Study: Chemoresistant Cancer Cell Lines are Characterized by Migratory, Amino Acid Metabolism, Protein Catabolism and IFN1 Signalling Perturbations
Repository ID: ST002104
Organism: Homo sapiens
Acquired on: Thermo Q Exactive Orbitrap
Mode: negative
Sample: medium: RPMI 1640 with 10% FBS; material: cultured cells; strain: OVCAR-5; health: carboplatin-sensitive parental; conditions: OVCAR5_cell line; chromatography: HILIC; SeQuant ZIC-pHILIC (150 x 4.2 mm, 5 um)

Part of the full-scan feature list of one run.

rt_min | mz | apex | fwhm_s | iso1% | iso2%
16.48 | 198.8646 | 3.8e5 | 198 | - | -
16.48 | 219.1748 | 3.2e5 | 12 | - | -
16.48 | 296.9216 | 2.9e5 | 7 | - | -
16.48 | 372.8755 | 2.8e5 | 13 | - | -
16.50 | 597.8116 | 4.4e5 | 5 | - | -
16.50 | 140.9836 | 4.3e5 | 8 | - | -
16.50 | 100.9970 | 3.9e5 | 12 | - | -
16.50 | 91.6383 | 3.7e5 | 10 | - | -
16.51 | 188.9670 | 4.0e5 | 8 | - | -
16.51 | 162.9344 | 3.5e5 | 9 | - | -
16.51 | 228.8872 | 3.2e5 | 11 | - | -
16.53 | 283.8008 | 2.9e5 | 5 | - | -
16.54 | 232.9098 | 3.6e5 | 12 | - | -
16.56 | 378.9656 | 4.7e5 | 14 | - | -
16.56 | 188.9100 | 4.2e5 | 5 | - | -
16.56 | 228.8927 | 3.5e5 | 5 | - | -
16.56 | 160.8489 | 3.0e5 | 23 | - | -
16.56 | 199.1700 | 2.9e5 | 163 | - | -
16.56 | 216.9281 | 2.4e5 | 11 | - | -
16.57 | 431.9475 | 3.0e5 | 10 | - | -
16.59 | 154.9959 | 1.8e6 | 8 | - | -
16.59 | 230.9121 | 6.0e5 | 14 | - | -
16.59 | 330.9129 | 5.3e5 | 9 | - | -
16.59 | 366.9241 | 5.1e5 | 5 | - | -
16.59 | 472.8884 | 3.8e5 | 9 | - | -
16.59 | 321.8427 | 3.7e5 | 9 | - | -
16.59 | 296.7452 | 2.8e5 | 5 | - | -
16.59 | 136.9853 | 2.8e5 | 15 | - | -
16.60 | 194.9883 | 1.1e6 | 11 | - | -
16.60 | 260.9599 | 1.1e6 | 10 | - | -
16.60 | 462.9470 | 5.0e5 | 15 | - | -
16.60 | 714.9741 | 4.5e5 | 15 | - | -
16.60 | 367.9745 | 4.4e5 | 12 | - | -
16.60 | 406.9161 | 2.6e5 | 8 | - | -
16.62 | 100.9825 | 7.5e5 | 24 | - | -
16.62 | 630.9922 | 7.4e5 | 13 | - | -
16.62 | 300.9524 | 6.3e5 | 12 | - | -
16.62 | 671.0105 | 4.4e5 | 15 | - | -
16.62 | 383.8951 | 4.4e5 | 10 | - | -
16.62 | 350.9100 | 4.1e5 | 12 | - | -
16.63 | 609.0100 | 9.4e5 | 15 | - | -
16.63 | 420.9569 | 5.4e5 | 12 | - | -
16.63 | 473.9385 | 4.4e5 | 12 | - | -
16.63 | 303.7302 | 2.9e5 | 24 | - | -
16.63 | 140.9836 | 2.8e5 | 17 | - | -
16.63 | 95.9800 | 2.4e5 | 7 | - | -
16.65 | 587.0285 | 2.2e6 | 15 | 22 | -
16.65 | 282.0200 | 1.3e6 | 15 | 19 | -
16.65 | 135.0182 | 5.3e5 | 10 | - | -
16.65 | 409.9658 | 4.4e5 | 13 | - | -
16.66 | 289.1147 | 3.4e5 | 8 | - | -
16.66 | 220.9009 | 2.6e5 | 12 | - | -
16.68 | 514.3306 | 3.5e5 | 6 | - | -
16.68 | 228.9688 | 3.3e5 | 13 | - | -
16.69 | 649.0022 | 3.5e5 | 14 | - | -
16.71 | 566.0498 | 5.5e5 | 15 | - | -
16.71 | 221.8114 | 2.6e5 | 7 | - | -
16.73 | 118.8967 | 2.1e6 | 238 | - | -
16.73 | 334.9186 | 3.6e5 | 13 | - | -
16.74 | 202.8995 | 2.4e5 | 23 | - | -
16.76 | 315.9632 | 2.3e5 | 10 | - | -
16.80 | 328.0581 | 2.8e5 | 22 | - | -
16.82 | 407.8648 | 2.3e5 | 11 | - | -
16.83 | 271.9996 | 1.5e6 | 15 | - | -
16.83 | 293.9815 | 6.5e5 | 13 | - | -
16.85 | 180.8126 | 2.7e5 | 44 | - | -
16.86 | 305.7627 | 4.2e5 | 65 | - | -
16.88 | 403.6607 | 9.4e5 | 65 | - | -
16.88 | 218.8278 | 3.2e5 | 23 | - | -
16.88 | 389.6910 | 2.9e5 | 87 | - | -
16.89 | 316.7259 | 1.6e6 | 130 | - | -
16.89 | 425.0797 | 9.4e5 | 14 | 14 | 11
16.89 | 405.6588 | 5.2e5 | 40 | - | -
16.89 | 447.0617 | 3.6e5 | 13 | - | -
16.89 | 211.0331 | 3.2e5 | 15 | - | -
16.89 | 476.6257 | 3.0e5 | 33 | - | -
16.89 | 221.0597 | 2.7e5 | 12 | - | -
16.92 | 189.0513 | 7.6e5 | 12 | - | -
16.94 | 301.7668 | 3.9e5 | 49 | - | -
16.95 | 259.0219 | 6.6e5 | 16 | - | -
16.95 | 472.6296 | 4.5e5 | 40 | - | -
16.95 | 399.6649 | 4.1e5 | 47 | - | -
16.95 | 275.0881 | 2.4e5 | 11 | - | -
16.97 | 94.9803 | 2.6e6 | 77 | - | -
17.06 | 381.6990 | 1.5e6 | 183 | - | -
17.06 | 401.6629 | 8.6e5 | 83 | - | -
17.06 | 474.6276 | 4.9e5 | 81 | - | -
17.06 | 323.6938 | 2.5e5 | 69 | - | -
17.06 | 205.8678 | 2.4e5 | 10 | - | -
17.09 | 94.9804 | 2.4e6 | 5 | - | -
17.09 | 219.5622 | 2.7e5 | 13 | - | -
17.09 | 151.0378 | 2.3e5 | 13 | - | -
17.12 | 325.0648 | 2.4e5 | 12 | - | -
17.15 | 385.6950 | 2.8e6 | 183 | - | -
17.15 | 303.0828 | 1.5e6 | 13 | 13 | -
17.15 | 387.6930 | 1.2e6 | 164 | - | -
17.15 | 440.1314 | 3.1e5 | 17 | - | -
17.17 | 227.7931 | 2.3e6 | 214 | - | -
17.17 | 318.7236 | 3.9e5 | 72 | - | -
17.17 | 249.7814 | 2.8e5 | 109 | - | -
17.17 | 474.9658 | 2.4e5 | 11 | - | -
17.20 | 672.0577 | 6.4e5 | 17 | - | -
17.21 | 633.1253 | 1.2e6 | 14 | - | -
17.21 | 227.2012 | 5.6e5 | 240 | - | -
17.21 | 202.1527 | 4.8e5 | 160 | - | -
17.21 | 283.2639 | 3.3e5 | 107 | - | -
17.23 | 241.0302 | 1.4e6 | 12 | 9 | -
17.23 | 179.0687 | 4.7e5 | 5 | - | -
17.23 | 695.0392 | 3.6e5 | 11 | 48 | 60
17.23 | 229.7904 | 2.8e5 | 53 | - | -
17.23 | 179.0345 | 2.7e5 | 6 | - | -
17.23 | 179.0427 | 2.6e5 | 11 | - | -
17.24 | 219.0481 | 8.1e5 | 13 | 11 | -
17.24 | 285.0201 | 7.8e5 | 13 | - | -
17.24 | 245.0275 | 6.9e5 | 13 | - | -
17.24 | 129.0555 | 3.4e5 | 65 | - | -
17.24 | 307.0019 | 3.3e5 | 9 | - | -
17.26 | 673.0577 | 1.4e6 | 15 | 58 | 78
17.26 | 215.0323 | 7.7e5 | 10 | - | -
17.26 | 276.9540 | 7.5e5 | 16 | - | -
17.26 | 655.1080 | 5.0e5 | 12 | 26 | -
17.26 | 206.8361 | 4.6e5 | 190 | - | -
17.26 | 277.0324 | 2.9e5 | 12 | - | -
17.26 | 125.0241 | 2.5e5 | 11 | - | -
17.27 | 161.0452 | 1.3e6 | 12 | - | -
17.27 | 299.0145 | 9.4e5 | 13 | - | -
17.27 | 154.0619 | 6.0e5 | 31 | - | -
17.27 | 677.0486 | 5.4e5 | 15 | - | -
17.27 | 320.9962 | 4.3e5 | 13 | - | -
17.27 | 634.1278 | 3.3e5 | 12 | 52 | -
17.27 | 527.9628 | 3.3e5 | 59 | - | -
17.27 | 337.0238 | 2.7e5 | 17 | - | -
17.27 | 506.9902 | 2.7e5 | 65 | - | -
17.27 | 217.0296 | 2.5e5 | 10 | - | -
17.27 | 202.0412 | 2.4e5 | 13 | - | -
17.29 | 251.9601 | 5.3e5 | 16 | - | -
17.29 | 336.0252 | 3.4e5 | 12 | - | -
17.29 | 179.0303 | 2.6e5 | 4 | - | -
17.30 | 306.0764 | 6.7e5 | 81 | 17 | -
17.30 | 739.4962 | 6.4e5 | 210 | 60 | -
17.30 | 278.9517 | 6.4e5 | 15 | - | -
17.30 | 426.0211 | 2.3e5 | 49 | - | -
17.32 | 242.0516 | 4.2e5 | 15 | - | -
17.32 | 253.9579 | 3.6e5 | 18 | - | -
17.32 | 285.7989 | 3.6e5 | 129 | - | -
17.32 | 487.3051 | 3.2e5 | 24 | 34 | 36
17.32 | 371.5374 | 2.8e5 | 12 | - | -
17.32 | 744.0829 | 2.5e5 | 18 | - | -
17.33 | 293.1755 | 3.5e5 | 103 | - | -
17.33 | 175.0357 | 3.3e5 | 9 | - | -
17.36 | 194.8681 | 1.5e6 | 253 | - | -
17.38 | 94.9804 | 2.5e6 | 37 | - | -
17.38 | 451.3279 | 1.9e6 | 208 | - | -
17.38 | 130.0871 | 1.6e6 | 267 | - | -
17.38 | 513.3282 | 1.4e6 | 203 | - | -
17.38 | 514.3263 | 1.1e6 | 65 | 30 | -
17.38 | 677.4952 | 5.5e5 | 31 | - | -
17.42 | 184.9852 | 4.3e5 | 24 | - | -
17.46 | 400.8671 | 3.8e5 | 16 | - | -
17.46 | 370.8725 | 3.4e5 | 20 | - | -
17.46 | 289.0675 | 2.6e5 | 13 | - | -
17.47 | 436.8439 | 2.7e5 | 19 | - | -
17.50 | 295.7681 | 5.1e5 | 182 | - | -
17.52 | 264.9080 | 4.0e5 | 31 | - | -
17.53 | 330.8798 | 2.7e5 | 26 | - | -
17.55 | 98.9336 | 3.7e5 | 47 | - | -
17.56 | 241.0116 | 8.9e5 | 13 | 11 | -
17.59 | 505.9874 | 1.7e6 | 67 | - | -
17.61 | 275.0880 | 4.1e5 | 13 | - | -
17.61 | 278.7969 | 3.3e5 | 175 | - | -
17.67 | 236.0231 | 3.1e5 | 15 | - | -
17.68 | 172.9575 | 3.3e5 | 46 | - | -
17.70 | 336.6545 | 2.7e5 | 54 | - | -
17.75 | 225.1605 | 2.5e6 | 285 | - | -
17.75 | 334.6571 | 6.9e5 | 51 | - | -
17.75 | 302.1465 | 5.7e5 | 13 | - | -
17.75 | 328.6644 | 3.5e5 | 51 | - | -
17.75 | 293.7698 | 3.0e5 | 140 | - | -
17.75 | 321.6959 | 2.6e5 | 55 | - | -
17.78 | 159.8865 | 3.8e5 | 45 | - | -
17.81 | 332.6594 | 1.0e6 | 53 | - | -
17.81 | 330.6619 | 9.6e5 | 51 | - | -
17.84 | 161.8842 | 2.7e5 | 44 | - | -
17.85 | 261.0725 | 8.8e5 | 13 | 12 | -
17.87 | 297.7658 | 3.5e5 | 118 | - | -
17.88 | 247.0568 | 1.8e6 | 12 | 10 | -
17.88 | 229.0461 | 2.9e5 | 13 | - | -
17.90 | 588.0736 | 3.6e5 | 15 | - | -
17.90 | 269.0386 | 3.2e5 | 11 | - | -
17.93 | 198.1054 | 2.5e5 | 16 | - | -
17.98 | 94.9804 | 2.4e6 | 9 | - | -
17.98 | 96.9353 | 8.7e5 | 97 | - | -
18.01 | 218.7928 | 3.5e5 | 63 | - | -
18.01 | 244.9053 | 3.3e5 | 17 | - | -
18.02 | 174.9181 | 2.4e5 | 17 | - | -
18.05 | 212.7999 | 1.5e6 | 71 | - | -
18.05 | 98.9336 | 4.6e5 | 60 | - | -
18.05 | 240.8893 | 2.6e5 | 19 | - | -
18.05 | 166.9747 | 2.5e5 | 9 | - | -
18.10 | 96.9694 | 2.4e6 | 7 | - | -
18.10 | 214.7976 | 2.0e6 | 73 | - | -
18.10 | 238.7561 | 7.9e5 | 70 | - | -
18.11 | 94.9804 | 2.5e6 | 21 | - | -
18.11 | 204.9129 | 6.2e5 | 25 | - | -
18.14 | 260.8794 | 2.7e5 | 18 | - | -
18.17 | 216.7951 | 1.2e6 | 73 | - | -
18.25 | 342.8249 | 3.1e5 | 16 | - | -
18.30 | 305.7281 | 2.3e5 | 80 | - | -
18.36 | 290.9673 | 2.3e5 | 14 | - | -
18.37 | 226.1640 | 3.8e5 | 215 | - | -
18.42 | 182.9310 | 9.9e5 | 102 | - | -
18.47 | 604.0685 | 2.8e5 | 15 | - | -
18.48 | 274.8005 | 5.7e5 | 181 | - | -
18.53 | 203.8140 | 2.3e5 | 61 | - | -
18.59 | 200.9415 | 5.8e5 | 102 | - | -
18.59 | 272.8383 | 3.6e5 | 23 | - | -
18.60 | 134.9251 | 3.4e5 | 70 | - | -
18.62 | 300.7582 | 3.8e5 | 145 | - | -
18.62 | 543.9427 | 3.4e5 | 24 | - | -
18.63 | 138.9412 | 8.3e5 | 101 | - | -
18.65 | 220.8868 | 2.5e6 | 85 | - | -
18.68 | 129.0191 | 1.7e6 | 12 | - | -
18.68 | 138.8598 | 1.4e6 | 102 | - | -
18.68 | 196.9254 | 5.1e5 | 95 | - | -
18.68 | 282.8872 | 3.9e5 | 78 | - | -
18.68 | 85.0291 | 2.4e5 | 7 | - | -
18.71 | 252.9325 | 3.1e5 | 14 | - | -
18.72 | 94.9804 | 2.1e6 | 23 | - | -
18.72 | 196.8664 | 1.3e6 | 247 | - | -
18.72 | 176.0714 | 4.1e5 | 16 | - | -
18.72 | 366.8867 | 4.0e5 | 15 | - | -
18.72 | 95.0060 | 2.6e5 | 14 | - | -
18.74 | 328.9310 | 6.3e5 | 16 | - | -
18.74 | 87.0084 | 3.9e5 | 8 | - | -
18.74 | 364.8977 | 2.5e5 | 9 | - | -
18.75 | 111.0085 | 7.3e5 | 15 | - | -
18.75 | 266.9310 | 7.1e5 | 17 | - | -
18.75 | 572.6975 | 3.0e5 | 15 | - | -
18.75 | 412.7378 | 2.9e5 | 11 | - | -
18.75 | 198.9123 | 2.9e5 | 8 | - | -
18.75 | 326.9424 | 2.8e5 | 10 | - | -
18.77 | 334.8277 | 1.1e6 | 10 | - | -
18.77 | 136.9135 | 7.3e5 | 11 | - | -
18.77 | 410.7386 | 7.2e5 | 14 | - | -
18.77 | 256.8539 | 5.3e5 | 9 | - | -
18.77 | 194.9270 | 3.7e5 | 9 | - | -
18.77 | 548.6533 | 2.9e5 | 15 | - | -
18.77 | 308.8992 | 2.7e5 | 15 | - | -
18.78 | 196.9161 | 2.3e6 | 11 | - | -
18.78 | 274.8246 | 1.2e6 | 11 | - | -
18.78 | 234.8715 | 1.1e6 | 11 | - | -
18.78 | 152.9262 | 8.2e5 | 11 | - | -
18.78 | 98.9556 | 6.3e5 | 10 | - | -
18.78 | 308.7935 | 6.1e5 | 9 | - | -
18.78 | 328.7932 | 5.8e5 | 12 | - | -
18.78 | 232.8828 | 5.7e5 | 9 | - | -
18.78 | 270.8380 | 5.0e5 | 8 | - | -
18.78 | 174.9080 | 4.4e5 | 11 | - | -
18.78 | 434.7841 | 3.1e5 | 12 | - | -
18.78 | 404.8434 | 2.4e5 | 22 | - | -
18.78 | 230.9989 | 2.3e5 | 14 | - | -
18.80 | 372.7830 | 1.8e6 | 11 | - | -
18.80 | 192.8797 | 9.8e5 | 12 | - | -
18.80 | 472.7395 | 8.8e5 | 11 | - | -
18.80 | 510.6965 | 4.7e5 | 11 | - | -
18.80 | 428.8873 | 4.1e5 | 15 | - | -
18.80 | 118.9417 | 3.9e5 | 12 | - | -
18.80 | 87.0086 | 2.7e5 | 14 | - | -
18.80 | 508.7080 | 2.5e5 | 5 | - | -
18.80 | 268.9552 | 2.5e5 | 15 | - | -
18.80 | 330.7918 | 2.4e5 | 10 | - | -
18.81 | 118.9636 | 3.3e5 | 57 | - | -
18.83 | 276.7986 | 7.0e5 | 180 | - | -
18.83 | 466.8429 | 2.9e5 | 14 | - | -
18.83 | 116.9679 | 2.5e5 | 20 | - | -
18.83 | 239.8622 | 2.3e5 | 15 | - | -
18.85 | 172.9168 | 3.9e5 | 97 | - | -
18.85 | 466.7062 | 3.1e5 | 11 | - | -
18.85 | 610.6534 | 2.8e5 | 12 | - | -
18.86 | 262.9028 | 1.3e6 | 51 | - | -
18.86 | 161.9523 | 1.1e6 | 62 | - | -
18.88 | 399.8205 | 2.6e5 | 34 | - | -
18.89 | 119.0014 | 6.0e5 | 56 | - | -
18.91 | 200.9028 | 2.1e6 | 55 | - | -
18.91 | 320.8427 | 7.8e5 | 68 | - | -
18.91 | 299.8643 | 3.3e5 | 39 | - | -
18.91 | 205.8116 | 3.1e5 | 124 | - | -
18.91 | 116.9505 | 3.0e5 | 19 | - | -
18.91 | 700.6843 | 2.6e5 | 43 | - | -
18.91 | 134.8544 | 2.3e5 | 58 | - | -
18.92 | 498.7731 | 1.7e6 | 43 | - | -
18.92 | 294.8246 | 9.3e5 | 39 | - | -
18.92 | 452.3312 | 6.6e5 | 200 | - | -
18.92 | 576.6836 | 3.2e5 | 27 | - | -
18.92 | 160.9709 | 2.8e5 | 11 | - | -
18.92 | 205.8641 | 2.5e5 | 9 | - | -
18.92 | 134.8757 | 2.3e5 | 15 | - | -
18.94 | 185.8679 | 2.8e6 | 216 | - | -
18.94 | 360.8612 | 1.8e6 | 50 | - | -
18.94 | 156.9132 | 1.0e6 | 57 | - | -
18.94 | 97.9835 | 5.0e5 | 62 | - | -
18.94 | 362.8596 | 4.7e5 | 42 | - | -
18.94 | 738.6404 | 3.9e5 | 28 | - | -
18.94 | 520.7551 | 3.3e5 | 47 | - | -
18.94 | 422.7975 | 2.3e5 | 47 | - | -
18.95 | 598.7297 | 9.9e5 | 33 | - | -
18.95 | 474.7285 | 9.8e5 | 40 | - | -
18.95 | 382.8431 | 3.4e5 | 68 | - | -
18.95 | 612.6430 | 3.2e5 | 26 | - | -
18.95 | 414.7649 | 2.6e5 | 63 | - | -
18.95 | 360.7973 | 2.3e5 | 17 | - | -
18.97 | 512.6834 | 6.9e5 | 37 | - | -
18.97 | 798.6408 | 2.7e5 | 23 | - | -
18.97 | 144.9541 | 2.7e5 | 39 | - | -
18.97 | 486.7511 | 2.7e5 | 28 | - | -
18.97 | 378.7688 | 2.4e5 | 34 | - | -
18.98 | 254.8718 | 2.2e6 | 40 | - | -
18.98 | 177.9311 | 1.6e6 | 56 | - | -
18.98 | 117.9627 | 5.1e5 | 59 | - | -
19.00 | 438.7710 | 1.8e6 | 38 | - | -
19.00 | 500.7714 | 6.8e5 | 34 | - | -
19.00 | 256.8695 | 4.9e5 | 37 | - | -
19.00 | 736.6414 | 4.9e5 | 36 | - | -
19.00 | 460.8168 | 3.2e5 | 35 | - | -
19.00 | 340.8137 | 2.7e5 | 37 | - | -
19.00 | 540.7263 | 2.3e5 | 33 | - | -
19.00 | 658.6663 | 2.3e5 | 16 | - | -
19.00 | 496.7109 | 2.3e5 | 28 | - | -
19.01 | 209.8274 | 2.2e6 | 228 | - | -
19.01 | 400.8151 | 1.3e6 | 47 | - | -
19.01 | 636.6852 | 1.1e6 | 34 | 20 | 61
19.01 | 538.7272 | 9.4e5 | 34 | - | -
19.01 | 420.7991 | 6.2e5 | 42 | - | -
19.01 | 476.7264 | 4.7e5 | 32 | - | -
19.01 | 210.8814 | 3.3e5 | 36 | - | -
19.01 | 440.7699 | 3.2e5 | 24 | - | -
19.01 | 322.8414 | 2.6e5 | 14 | - | -
19.01 | 203.8537 | 2.4e5 | 201 | - | -
19.03 | 187.8661 | 2.5e6 | 238 | - | -
19.03 | 300.8590 | 1.6e6 | 49 | - | -
19.03 | 141.9734 | 1.0e6 | 71 | - | -
19.03 | 574.6852 | 5.4e5 | 45 | - | -
19.03 | 698.6859 | 5.2e5 | 31 | - | -
19.03 | 600.7282 | 4.2e5 | 37 | - | -
19.03 | 392.7824 | 3.5e5 | 31 | - | -
19.03 | 372.7930 | 2.5e5 | 26 | - | -
19.03 | 620.7107 | 2.5e5 | 31 | - | -
19.04 | 118.9574 | 2.8e6 | 68 | - | -
19.04 | 338.8147 | 2.3e6 | 47 | - | -
19.04 | 432.7368 | 5.4e5 | 35 | - | -
19.04 | 190.8915 | 5.4e5 | 71 | - | -
19.04 | 514.6822 | 4.6e5 | 31 | - | -
19.04 | 240.8566 | 4.6e5 | 47 | - | -
19.04 | 222.8847 | 4.4e5 | 75 | - | -
19.04 | 437.7755 | 4.3e5 | 33 | - | -
19.06 | 800.6407 | 2.8e5 | 18 | - | -
19.07 | 430.7383 | 1.1e6 | 38 | - | -
19.07 | 358.7983 | 6.6e5 | 69 | - | -
19.07 | 218.9132 | 6.1e5 | 46 | - | -
19.07 | 140.9786 | 5.0e5 | 61 | - | -
19.07 | 98.9489 | 4.1e5 | 29 | - | -
19.07 | 676.6399 | 3.9e5 | 37 | - | -
19.07 | 116.9676 | 2.5e5 | 11 | - | -
19.09 | 160.9630 | 3.2e5 | 66 | - | -
19.10 | 242.8946 | 7.2e5 | 48 | - | -
19.10 | 172.9255 | 6.0e5 | 53 | - | -
19.12 | 94.9803 | 2.0e6 | 18 | - | -
19.12 | 536.7288 | 1.9e6 | 47 | 16 | -
19.12 | 337.8202 | 4.0e5 | 27 | - | -
19.12 | 178.8148 | 3.6e5 | 30 | - | -
19.12 | 160.9352 | 3.1e5 | 66 | - | -
19.12 | 160.9599 | 2.3e5 | 51 | - | -
19.13 | 162.9534 | 5.4e5 | 63 | - | -
19.13 | 272.8382 | 5.0e5 | 33 | - | -
19.13 | 712.5983 | 2.8e5 | 35 | - | -
19.13 | 179.9291 | 2.6e5 | 52 | - | -
19.13 | 116.9505 | 2.5e5 | 8 | - | -
19.13 | 176.8171 | 2.4e5 | 14 | - | -
19.16 | 276.8530 | 7.6e5 | 70 | - | -
19.16 | 674.6408 | 6.0e5 | 37 | - | -
19.16 | 487.7500 | 2.3e5 | 21 | - | -
19.21 | 116.9686 | 2.5e5 | 9 | - | -
19.23 | 458.7550 | 2.7e5 | 35 | - | -
19.32 | 98.9489 | 2.9e5 | 10 | - | -
19.39 | 678.4995 | 2.6e5 | 71 | - | -
19.41 | 94.9803 | 2.0e6 | 14 | - | -
19.41 | 371.2179 | 7.6e5 | 266 | - | -
19.41 | 205.8116 | 2.6e5 | 58 | - | -
19.50 | 189.8643 | 6.3e5 | 175 | - | -
19.58 | 94.9803 | 1.9e6 | 18 | - | -
19.62 | 579.0255 | 8.3e5 | 12 | 21 | -
19.64 | 616.9816 | 2.5e5 | 11 | - | -
19.71 | 482.9599 | 3.0e5 | 52 | - | -
19.85 | 248.0228 | 3.1e5 | 17 | - | -
19.91 | 95.9855 | 1.3e6 | 9 | - | -
19.97 | 94.9804 | 1.9e6 | 6 | - | -
20.08 | 94.9803 | 1.9e6 | 6 | - | -
20.10 | 100.9853 | 1.0e6 | 16 | - | -
20.14 | 96.9694 | 1.5e6 | 6 | - | -
20.14 | 212.7999 | 1.1e6 | 91 | - | -
